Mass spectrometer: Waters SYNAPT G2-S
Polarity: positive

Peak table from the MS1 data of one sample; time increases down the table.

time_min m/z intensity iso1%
3.06 457.087 7.0e3 -
3.06 123.044 6.8e3 -
3.06 308.104 3.4e3 -
3.06 107.049 3.1e3 -
3.06 133.065 2.7e3 -
3.06 267.101 2.7e3 -
3.06 309.111 2.6e3 -
3.06 479.165 2.4e3 34
3.06 662.153 2.2e3 -
3.06 365.100 1.9e3 -
3.06 339.122 1.5e3 -
3.06 401.122 1.0e3 -
3.06 244.155 9.3e2 -
3.06 245.155 8.6e2 -
3.06 175.148 6.7e2 -
3.06 227.070 5.6e2 -
3.06 137.060 5.2e2 -
3.06 760.121 4.3e2 -
3.08 465.073 2.9e3 -
3.08 435.112 2.3e3 -
3.08 464.066 1.9e3 -
3.08 246.043 7.4e2 -
3.08 193.158 7.2e2 -
3.08 102.046 6.0e2 -
3.08 455.119 6.0e2 -
3.08 144.081 5.5e2 -
3.08 188.071 4.2e2 -
3.10 547.068 3.6e3 -
3.10 149.060 1.9e3 -
3.10 244.028 1.2e3 -
3.10 132.081 8.5e2 -
3.10 413.211 8.0e2 -
3.10 121.065 7.9e2 -
3.10 319.060 7.5e2 -
3.11 273.075 6.0e3 16
3.11 181.086 2.7e3 14
3.11 313.161 1.6e3 -
3.11 471.090 1.1e3 -
3.11 299.055 1.1e3 -
3.11 302.196 8.7e2 -
3.11 304.059 7.2e2 -
3.11 179.070 4.8e2 -
3.11 113.986 4.0e2 -
3.13 279.134 6.0e3 -
3.13 150.091 1.6e3 -
3.13 225.123 9.3e2 -
3.13 276.125 8.9e2 -
3.13 346.168 6.6e2 -
3.13 219.103 4.6e2 -
3.15 204.101 1.7e3 -
3.15 105.070 1.6e3 -
3.15 311.142 1.1e3 -
3.15 1132.119 7.8e2 124
3.15 473.053 7.2e2 -
3.15 253.142 7.1e2 -
3.15 234.148 5.8e2 -
3.15 517.112 5.6e2 -
3.15 222.111 4.8e2 -
3.16 133.065 7.9e3 9
3.16 226.144 6.6e3 16
3.16 255.101 6.5e3 -
3.16 339.122 5.8e3 18
3.16 147.044 5.6e3 -
3.16 859.241 5.1e3 46
3.16 285.112 4.0e3 25
3.16 401.122 3.5e3 -
3.16 347.090 2.9e3 -
3.16 263.054 2.4e3 -
3.16 189.054 2.0e3 -
3.16 165.055 1.9e3 -
3.16 219.065 1.7e3 -
3.16 479.165 1.6e3 -
3.16 337.106 1.6e3 -
3.16 151.112 1.6e3 -
3.16 193.122 1.3e3 -
3.16 137.060 1.1e3 -
3.16 503.083 6.6e2 -
3.16 201.054 5.9e2 -
3.16 159.028 5.2e2 -
3.16 1132.108 4.8e2 204
3.16 410.181 4.7e2 -
3.16 244.152 3.8e2 -
3.18 260.101 1.4e3 -
3.18 211.133 1.3e3 -
3.18 194.066 1.1e3 -
3.18 269.136 1.0e3 -
3.18 173.060 7.4e2 -
3.18 161.059 7.3e2 -
3.18 394.147 6.2e2 -
3.18 199.021 5.1e2 -
3.20 259.096 2.8e3 -
3.20 165.127 1.1e3 -
3.20 555.046 6.7e2 -
3.20 351.016 5.8e2 -
3.20 345.150 5.6e2 -
3.22 121.101 5.4e3 -
3.22 240.159 4.2e3 18
3.22 110.060 3.7e3 -
3.22 135.117 2.6e3 -
3.22 191.143 2.3e3 -
3.22 260.125 2.1e3 -
3.22 192.138 2.0e3 -
3.22 145.101 1.3e3 -
3.22 119.085 1.3e3 16
3.22 294.108 1.3e3 -
3.22 376.222 1.1e3 -
3.22 280.151 1.1e3 -
3.22 209.153 1.0e3 -
3.22 173.132 1.0e3 -
3.22 147.117 9.6e2 -
3.22 107.086 8.1e2 -
3.22 172.096 6.1e2 -
3.22 109.065 5.9e2 -
3.22 357.188 5.1e2 -
3.23 287.196 4.5e3 -
3.23 309.178 2.0e3 -
3.23 269.186 1.3e3 -
3.23 220.133 7.0e2 -
3.23 411.199 5.4e2 -
3.26 235.133 3.0e3 24
3.26 217.122 2.5e3 -
3.26 275.126 1.7e3 -
3.26 106.065 1.5e3 -
3.26 207.138 1.5e3 -
3.26 189.126 1.1e3 -
3.26 171.117 8.3e2 -
3.26 252.158 6.1e2 -
3.26 425.176 5.8e2 -
3.26 225.149 4.9e2 -
3.26 306.131 4.5e2 -
3.28 266.138 2.8e3 -
3.28 507.112 2.6e3 -
3.28 396.111 2.0e3 -
3.28 149.096 1.6e3 -
3.28 191.106 9.3e2 -
3.28 331.081 7.2e2 -
3.28 317.209 5.7e2 -
3.30 256.154 6.7e3 13
3.30 412.142 5.2e3 -
3.30 181.122 2.5e3 -
3.30 235.039 7.5e2 -
3.30 258.169 7.1e2 -
3.30 195.101 5.3e2 -
3.30 209.115 4.9e2 -
3.30 328.212 4.6e2 -
3.30 249.147 3.9e2 -
3.31 415.163 4.7e3 15
3.31 227.059 2.3e3 15
3.31 242.082 1.8e3 -
3.31 287.091 9.2e2 19
3.31 431.135 9.0e2 -
3.31 145.068 7.8e2 -
3.31 477.101 7.3e2 -
3.31 418.280 7.1e2 -
3.31 220.100 6.5e2 -
3.31 325.027 6.1e2 -
3.31 209.048 6.0e2 -
3.31 233.076 5.7e2 -
3.31 268.154 5.5e2 -
3.31 245.155 4.5e2 -
3.31 301.070 4.1e2 -
3.33 161.060 2.1e3 -
3.33 227.175 2.1e3 -
3.33 211.094 1.8e3 -
3.33 199.181 9.6e2 -
3.33 513.131 9.0e2 -
3.33 133.065 8.4e2 -
3.33 251.126 8.4e2 -
3.33 265.141 7.2e2 -
3.33 311.182 6.9e2 -
3.33 280.155 6.4e2 -
3.33 130.086 3.8e2 -
3.35 261.121 5.6e3 -
3.35 271.060 4.9e3 19
3.35 221.128 2.0e3 -
3.35 466.169 1.1e3 41
3.35 471.125 8.0e2 -
3.35 374.253 5.2e2 -
3.35 176.108 5.0e2 -
3.35 265.109 4.5e2 -
3.35 202.122 4.4e2 -
3.35 235.170 4.2e2 -
3.35 279.157 4.0e2 -
3.35 274.110 3.9e2 -
3.36 358.221 1.7e3 -
3.36 226.144 1.2e3 -
3.36 337.158 9.3e2 -
3.36 426.223 9.1e2 -
3.36 273.113 8.9e2 -
3.36 295.153 8.4e2 -
3.36 153.055 6.6e2 -
3.36 526.191 6.4e2 -
3.36 162.112 5.6e2 -
3.36 223.131 3.8e2 -
3.36 123.081 3.8e2 -
3.38 460.211 2.7e3 -
3.38 332.243 1.4e3 -
3.38 202.050 7.7e2 -
3.38 184.096 6.8e2 -
3.38 258.133 5.1e2 -
